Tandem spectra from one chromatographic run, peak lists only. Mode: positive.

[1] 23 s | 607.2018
119.016 40
130.050 8
136.043 37
202.053 7
248.059 8
265.085 100
266.088 13
267.082 5

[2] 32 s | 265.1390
84.046 28
85.029 14
97.030 7
98.976 27
110.976 17
116.987 9
119.017 100
128.986 13
130.049 15
136.062 42
143.004 17
145.050 7
146.997 16
152.986 8
158.997 11
161.012 9
170.995 7
177.006 9
189.006 8
201.007 12
219.018 24
237.028 29

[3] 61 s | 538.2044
146.060 12
188.071 100
189.074 11
205.097 24
206.100 4

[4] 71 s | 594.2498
86.098 4
130.050 5
132.102 40
133.105 4
198.112 9
244.117 13
261.145 100
262.148 15

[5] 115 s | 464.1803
175.073 35
201.127 26
203.110 52
247.130 59
265.142 98
287.125 63
339.112 100
381.125 31
449.179 65

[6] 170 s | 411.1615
203.053 35
409.117 6
411.163 100

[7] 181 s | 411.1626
116.986 2
131.086 2
177.012 2
200.047 2
201.036 2
203.052 46
204.059 6
205.055 2
209.118 4
231.099 8
265.073 3
283.084 7
284.093 3
301.095 3
307.085 1
325.095 5
326.099 2
409.181 2
411.164 100

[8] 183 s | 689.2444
203.053 11
373.178 3
409.185 4
410.190 3
411.127 56
411.165 100
412.136 13
412.168 18
413.174 12

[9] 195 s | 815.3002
307.082 8
309.101 7
325.096 12
327.111 7
367.104 15
369.134 5
411.200 6
424.110 6
425.105 5
427.128 100
428.131 18
429.143 17
429.206 8

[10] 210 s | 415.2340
184.069 5
413.182 15
413.213 17
415.231 100

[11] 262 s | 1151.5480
141.017 14
145.050 28
149.135 12
163.061 41
189.162 15
207.176 27
407.333 34
409.341 12
419.331 19
423.325 13
425.341 29
435.327 18
437.340 37
438.346 19
439.352 11
441.338 15
453.338 100
454.337 27
455.348 14
471.345 82
472.346 20
1011.445 12

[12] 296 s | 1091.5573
141.018 13
145.053 5
163.060 26
203.185 6
217.194 7
243.215 5
365.317 5
405.350 27
406.354 13
423.362 100
424.364 28
425.373 5
441.371 11
442.375 7
581.377 10
599.399 17

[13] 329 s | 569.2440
95.085 7
119.088 7
121.100 7
127.038 53
145.049 14
161.130 6
173.132 10
189.165 11
191.041 7
261.027 7
279.053 24
363.058 14
381.072 37
423.082 97
424.085 15
441.091 80
442.093 12
497.081 100
498.086 21
539.091 16
557.106 22
569.244 65

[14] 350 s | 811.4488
141.018 33
145.050 7
149.130 12
159.031 13
163.061 18
189.162 18
193.158 8
203.179 12
207.173 11
235.168 19
249.186 10
261.186 18
289.216 8
329.249 7
343.259 7
397.309 20
409.344 23
410.349 9
437.340 100
438.346 29
455.351 60
456.355 23

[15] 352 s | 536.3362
104.109 20
125.001 5
135.116 4
184.074 100
185.079 9
207.016 4
423.091 12
424.077 4
425.100 4
441.091 12
497.082 9
499.088 4
518.322 21
519.327 10
520.333 5
534.319 9

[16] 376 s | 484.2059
155.029 10
170.033 9
182.036 11
189.007 13
191.039 35
200.046 19
201.006 10
219.021 10
241.126 10
242.055 29
261.030 10
263.060 18
272.065 100
279.037 14
281.074 17
321.050 14
363.060 15
381.069 19
403.182 29
403.684 16
423.080 29
441.094 10

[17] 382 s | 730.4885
280.265 10
298.276 15
299.278 4
316.284 100
317.291 15
318.293 5
437.194 4

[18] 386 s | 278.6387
86.097 16
104.109 17
110.976 10
112.991 16
118.921 12
125.000 99
131.003 13
136.933 17
139.030 15
154.942 21
162.944 9
166.062 8
167.021 8
172.952 11
180.954 14
181.023 14
184.073 100
185.077 7
190.966 9
198.967 23
216.979 20
240.100 39

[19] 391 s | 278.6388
86.098 10
104.107 39
112.992 19
125.001 25
131.002 16
136.931 18
139.030 8
149.012 14
154.941 15
162.946 9
172.952 16
180.957 19
184.073 100
185.075 7
190.962 14
192.959 6
198.967 24
210.969 11
216.979 26
228.979 14
240.099 8
246.988 5

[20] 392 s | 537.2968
86.097 6
104.108 48
146.982 16
184.073 8
240.099 5
317.177 5
335.190 8
335.257 16
471.181 12
472.186 3
481.233 100
482.237 16
500.312 14
501.316 5
507.761 4
508.263 3
537.296 10

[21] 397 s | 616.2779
155.009 7
176.991 3
195.002 3
203.054 4
261.035 3
263.237 5
265.008 12
283.019 33
335.075 3
337.274 100
338.278 16
357.056 3
377.265 5
439.224 20
440.224 4
457.233 12
473.197 20
474.201 6

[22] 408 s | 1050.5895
216.063 4
263.237 3
306.279 5
337.274 75
338.276 16
417.241 4
460.283 22
461.287 5
478.293 100
479.296 25
480.299 4

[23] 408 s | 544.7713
104.107 15
146.981 21
337.275 23
338.278 5
449.199 6
467.209 4
473.199 16
474.203 3
483.248 100
484.250 34
485.257 5
542.322 22

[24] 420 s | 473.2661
120.966 10
136.931 6
154.941 5
172.950 7
195.001 12
228.979 9
246.988 4
290.935 6
308.943 21
313.273 74
314.276 14
326.959 10
353.266 9
364.970 13
393.171 6
415.218 10
433.233 100
434.237 16
449.196 30
450.201 10
467.210 23
468.213 4

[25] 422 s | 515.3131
86.098 6
104.108 46
146.982 14
184.073 8
313.274 24
459.248 100
460.251 15
478.261 3
478.330 14
479.332 4
485.777 5
515.313 7

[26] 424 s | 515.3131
86.097 5
104.108 44
146.982 18
184.073 16
313.274 25
314.278 4
415.222 3
449.200 3
459.249 100
460.252 16
478.330 11
479.329 4
485.777 4
515.312 8

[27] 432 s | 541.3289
86.097 5
104.107 43
146.982 16
184.072 5
339.290 20
340.292 4
475.212 7
485.263 100
486.266 16
504.277 4
504.345 12
505.345 4
511.792 6
512.296 3
541.329 9

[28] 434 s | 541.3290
86.097 4
104.107 41
146.981 13
184.073 8
339.290 19
475.210 4
485.264 100
486.269 14
504.346 11
511.791 4
539.319 22
541.330 11

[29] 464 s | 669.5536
184.073 41
185.075 4
346.271 100
347.275 23
622.026 5

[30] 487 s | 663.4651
184.073 7
247.199 4
519.402 4
525.412 16
526.418 4
622.031 8
663.464 100

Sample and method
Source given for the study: food metagenome
Mass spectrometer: maXis
Material: baby lima beans
Extract: ethanol
Food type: Lima_beans_dry_cooked_NS_as_to_fat_added_in_cooking
Method: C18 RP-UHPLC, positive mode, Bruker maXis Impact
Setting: food
Project: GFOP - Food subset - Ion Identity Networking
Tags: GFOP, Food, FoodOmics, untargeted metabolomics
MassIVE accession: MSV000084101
